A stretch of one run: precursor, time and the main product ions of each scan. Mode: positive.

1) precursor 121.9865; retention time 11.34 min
56.964, 10
57.934, 100
58.932, 2
59.940, 14
65.038, 3
66.041, 4
67.054, 3
71.951, 4
79.053, 4
80.049, 3
93.056, 3
94.064, 7
95.048, 4
105.069, 3
107.072, 2
107.971, 17

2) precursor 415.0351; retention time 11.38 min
61.010, 3
62.989, 2
73.046, 68
91.056, 94
105.072, 3
107.966, 5
167.054, 3
295.194, 5
313.204, 18
326.966, 7
331.214, 10
344.926, 3
344.975, 100
345.023, 3
371.029, 3
415.035, 24

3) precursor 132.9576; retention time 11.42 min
56.942, 11
58.997, 3
68.982, 50
72.936, 7
77.008, 3
79.053, 3
86.992, 80
90.947, 4
91.023, 6
91.053, 3
95.048, 2
101.008, 4
104.907, 8
104.963, 2
105.002, 100
105.069, 9
109.034, 2
119.018, 19
123.013, 16

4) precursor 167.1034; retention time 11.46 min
56.964, 21
58.942, 7
70.980, 13
75.945, 2
76.952, 4
79.053, 2
84.959, 100
88.990, 7
102.969, 12
104.947, 7
106.963, 6
107.000, 5
120.980, 3
121.016, 4
124.050, 4
138.953, 2

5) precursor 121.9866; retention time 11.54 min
56.964, 9
57.934, 100
59.940, 15
65.038, 3
66.041, 2
67.054, 3
71.951, 4
79.054, 4
80.049, 3
94.064, 8
95.048, 4
105.069, 3
107.072, 2
107.971, 17

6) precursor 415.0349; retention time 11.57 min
61.010, 3
73.046, 69
75.026, 3
80.947, 5
91.056, 95
105.072, 4
107.966, 8
266.229, 2
295.193, 5
313.203, 23
326.965, 7
331.214, 9
344.925, 2
344.975, 100
415.035, 23

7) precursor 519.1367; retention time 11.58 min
70.065, 2
73.046, 20
91.056, 23
107.966, 6
149.044, 18
167.054, 44
181.070, 3
223.063, 4
225.041, 7
239.093, 10
262.252, 2
281.051, 12
283.029, 8
299.060, 100
326.968, 3
344.975, 26
359.026, 8
415.034, 9

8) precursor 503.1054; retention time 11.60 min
73.046, 31
91.057, 34
107.966, 8
149.044, 37
167.055, 67
221.083, 4
225.042, 3
239.094, 18
264.267, 4
281.050, 10
283.029, 7
299.060, 100
326.963, 2
344.974, 33
359.026, 13
415.034, 14

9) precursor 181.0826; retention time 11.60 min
56.964, 9
84.959, 100
102.970, 12
120.980, 2
121.028, 3
149.023, 12
163.038, 7

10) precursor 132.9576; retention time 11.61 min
56.942, 11
58.997, 3
68.982, 49
72.936, 6
77.008, 2
86.992, 79
90.947, 3
91.023, 5
91.053, 2
101.008, 4
104.907, 7
104.963, 2
105.002, 100
105.069, 6
119.018, 20
123.013, 15

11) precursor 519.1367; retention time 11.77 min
73.046, 19
91.056, 24
107.966, 5
149.044, 21
167.054, 42
181.070, 2
221.083, 3
223.062, 4
225.042, 7
239.093, 11
262.251, 2
280.262, 3
281.050, 11
283.029, 7
299.060, 100
326.965, 2
344.975, 26
359.028, 8
415.036, 11

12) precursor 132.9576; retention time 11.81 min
56.942, 14
58.997, 2
68.981, 46
72.936, 8
77.008, 2
86.992, 78
90.947, 5
91.023, 5
91.053, 2
101.007, 4
104.907, 6
104.962, 3
105.002, 100
105.069, 6
119.018, 19
123.013, 15

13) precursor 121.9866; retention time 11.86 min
53.038, 2
56.964, 6
57.934, 100
58.932, 3
59.940, 14
65.038, 3
66.041, 2
67.054, 3
71.951, 3
79.053, 4
80.049, 3
94.064, 7
95.048, 5
107.072, 3
107.971, 18

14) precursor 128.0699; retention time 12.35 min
55.041, 2
55.054, 5
68.049, 3
70.065, 100
82.064, 11
83.072, 5
100.075, 69
102.046, 4
128.070, 12

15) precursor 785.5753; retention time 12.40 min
60.080, 4
86.096, 17
87.099, 5
124.999, 10
184.072, 100
185.076, 34
186.077, 24
187.080, 3

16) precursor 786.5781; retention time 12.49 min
60.080, 4
86.096, 17
87.099, 6
124.999, 9
127.003, 3
184.072, 100
185.076, 41
186.077, 42
187.080, 9

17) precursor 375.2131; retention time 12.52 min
63.985, 3
73.046, 8
86.066, 4
91.057, 6
93.070, 4
139.864, 3
189.090, 3
220.162, 4
343.193, 28
350.848, 4
356.981, 4
357.201, 13
361.027, 5
375.216, 100

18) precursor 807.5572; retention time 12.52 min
56.049, 2
57.069, 3
67.054, 4
71.072, 4
79.054, 2
81.069, 2
86.096, 31
87.099, 6
91.053, 2
124.999, 9
146.981, 34
147.984, 3
148.985, 6
184.072, 100
185.076, 10
576.690, 2
602.504, 2
622.492, 3
623.501, 4
624.495, 13

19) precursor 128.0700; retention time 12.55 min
55.041, 2
55.054, 4
68.049, 3
70.065, 100
78.046, 2
82.064, 8
83.072, 5
100.075, 68
102.046, 4
128.070, 10

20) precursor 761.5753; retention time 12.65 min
60.080, 4
86.096, 14
87.099, 3
124.999, 7
184.072, 100
185.076, 33
186.077, 25
187.080, 3

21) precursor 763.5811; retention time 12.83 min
60.080, 5
86.096, 20
87.099, 5
124.999, 9
184.072, 100
185.076, 46
186.077, 63
187.080, 13
237.077, 5
375.173, 5
528.614, 4

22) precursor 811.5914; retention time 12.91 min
60.080, 3
86.096, 16
87.099, 2
124.999, 9
184.072, 100
185.076, 13
186.077, 10

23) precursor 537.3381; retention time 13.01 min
81.069, 7
86.096, 7
95.085, 11
104.106, 15
167.055, 7
184.072, 10
299.061, 15
300.061, 8
305.813, 5
537.337, 100

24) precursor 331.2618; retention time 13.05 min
55.054, 25
57.069, 27
67.054, 31
69.069, 28
71.085, 11
79.054, 24
81.069, 37
83.085, 13
91.053, 43
93.069, 25
95.085, 37
105.069, 46
107.085, 18
109.100, 18
117.069, 15
119.085, 41
121.100, 14
131.085, 35
133.100, 37
135.117, 11
145.100, 19
147.116, 13
159.116, 13
161.131, 11
203.178, 11
215.179, 11
313.252, 17
331.263, 100

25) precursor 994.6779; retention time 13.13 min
86.096, 13
104.107, 4
107.873, 5
184.072, 100
185.075, 24
186.077, 15
738.372, 5

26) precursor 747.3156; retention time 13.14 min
60.080, 3
86.096, 13
124.999, 7
146.981, 11
184.072, 100
185.076, 9
273.027, 95
385.152, 25
623.498, 2

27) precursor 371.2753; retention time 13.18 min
57.070, 3
73.046, 25
91.057, 34
95.085, 2
107.052, 10
133.034, 13
143.018, 6
151.044, 4
161.029, 100
179.039, 4
216.940, 2
222.986, 2
268.979, 4
275.896, 2
282.993, 2
285.009, 16
305.217, 5
371.277, 55

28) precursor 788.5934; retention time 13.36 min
60.080, 4
86.096, 16
87.099, 4
124.999, 9
184.072, 100
185.076, 31
186.077, 30
187.080, 6

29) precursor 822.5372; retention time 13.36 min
68.042, 4
71.072, 11
86.096, 77
162.955, 100
184.072, 78
763.471, 6

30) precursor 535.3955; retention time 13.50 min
67.054, 2
69.069, 2
71.085, 2
81.069, 3
86.096, 3
95.085, 3
104.106, 12
184.072, 14
219.134, 3
255.155, 4
283.187, 20
299.059, 2
339.249, 100
535.396, 27

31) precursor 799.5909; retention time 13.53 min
60.080, 3
86.096, 13
87.099, 3
124.999, 8
184.072, 100
185.076, 21
186.077, 14

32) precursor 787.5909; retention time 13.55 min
60.080, 3
86.096, 14
87.099, 3
124.999, 8
184.072, 100
185.076, 23
186.077, 17

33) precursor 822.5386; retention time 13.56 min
60.081, 4
71.073, 3
86.096, 27
87.099, 3
124.999, 10
162.955, 11
184.073, 100
185.076, 16
186.077, 6

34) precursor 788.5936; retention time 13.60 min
60.080, 4
86.096, 15
87.099, 3
124.999, 8
184.072, 100
185.076, 21
186.077, 16
187.080, 3

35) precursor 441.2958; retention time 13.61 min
55.054, 7
57.069, 11
67.948, 5
69.069, 6
71.085, 6
81.069, 6
85.100, 8
95.085, 6
109.100, 6
111.044, 6
293.148, 5
315.155, 9
441.297, 100

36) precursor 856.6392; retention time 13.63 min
60.080, 3
71.073, 2
86.096, 21
124.999, 8
146.981, 15
184.073, 100
673.513, 2

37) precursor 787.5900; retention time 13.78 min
60.080, 4
86.096, 16
87.099, 5
124.999, 9
184.072, 100
185.076, 32
186.077, 22
187.080, 3

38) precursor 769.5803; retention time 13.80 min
60.080, 4
86.096, 18
87.099, 4
124.999, 9
184.072, 100
185.076, 33
186.077, 24
187.080, 3

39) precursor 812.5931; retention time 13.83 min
60.080, 4
71.073, 2
86.096, 23
87.099, 5
98.984, 2
104.106, 2
124.999, 11
184.072, 100
185.076, 29
186.077, 28
187.080, 4

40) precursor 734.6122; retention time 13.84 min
60.080, 3
86.096, 14
87.099, 3
124.999, 6
146.981, 4
184.072, 100
185.076, 26
186.077, 23
187.080, 2

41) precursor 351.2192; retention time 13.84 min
56.964, 13
319.149, 2
319.193, 86
319.237, 2
337.156, 3
337.203, 100
351.220, 7

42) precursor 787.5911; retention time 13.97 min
60.080, 4
86.096, 17
87.099, 3
124.999, 8
184.072, 100
185.076, 31
186.077, 22
187.080, 3

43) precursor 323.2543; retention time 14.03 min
56.964, 100
70.980, 3
74.975, 4
92.985, 10
110.995, 2

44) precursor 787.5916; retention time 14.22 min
60.080, 4
86.096, 15
87.099, 3
124.999, 8
184.072, 100
185.076, 23
186.077, 14

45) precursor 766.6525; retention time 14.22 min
60.081, 2
69.070, 2
86.096, 18
104.106, 3
124.999, 7
146.981, 9
184.072, 100
252.267, 5
264.267, 45
282.278, 3

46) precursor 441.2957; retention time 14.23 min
57.069, 5
83.911, 6
86.096, 7
105.039, 5
315.155, 12
345.213, 9
346.217, 7
441.297, 100

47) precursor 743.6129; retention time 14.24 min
60.080, 3
86.096, 10
124.999, 6
184.072, 100
185.076, 13

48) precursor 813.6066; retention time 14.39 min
60.080, 4
71.072, 2
86.096, 19
87.099, 4
124.999, 11
184.072, 100
185.076, 29
186.077, 19

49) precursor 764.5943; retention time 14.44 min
60.080, 4
71.072, 2
86.096, 17
87.099, 7
124.999, 8
127.003, 3
184.072, 100
185.076, 45
186.077, 44
187.080, 11

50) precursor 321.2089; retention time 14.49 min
56.964, 90
69.069, 4
70.980, 6
97.967, 5
110.974, 4
128.985, 4
144.851, 4
146.996, 5
176.908, 4
321.209, 100

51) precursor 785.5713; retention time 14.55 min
57.070, 5
86.096, 26
124.998, 5
146.981, 40
148.985, 6
184.072, 100
185.075, 12
417.303, 5
522.241, 5
550.984, 6
600.506, 6
602.506, 10

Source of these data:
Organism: Homo sapiens
Instrument: Orbitrap Fusion Lumos
Study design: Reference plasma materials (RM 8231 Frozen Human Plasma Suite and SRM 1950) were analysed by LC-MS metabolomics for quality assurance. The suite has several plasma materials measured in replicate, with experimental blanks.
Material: plasma (NIST RM 8231 suite)
Extract: cold ethanol protein precipitation
Group: suite 3 material A
Method: C18 HSS T3, positive mode
Project: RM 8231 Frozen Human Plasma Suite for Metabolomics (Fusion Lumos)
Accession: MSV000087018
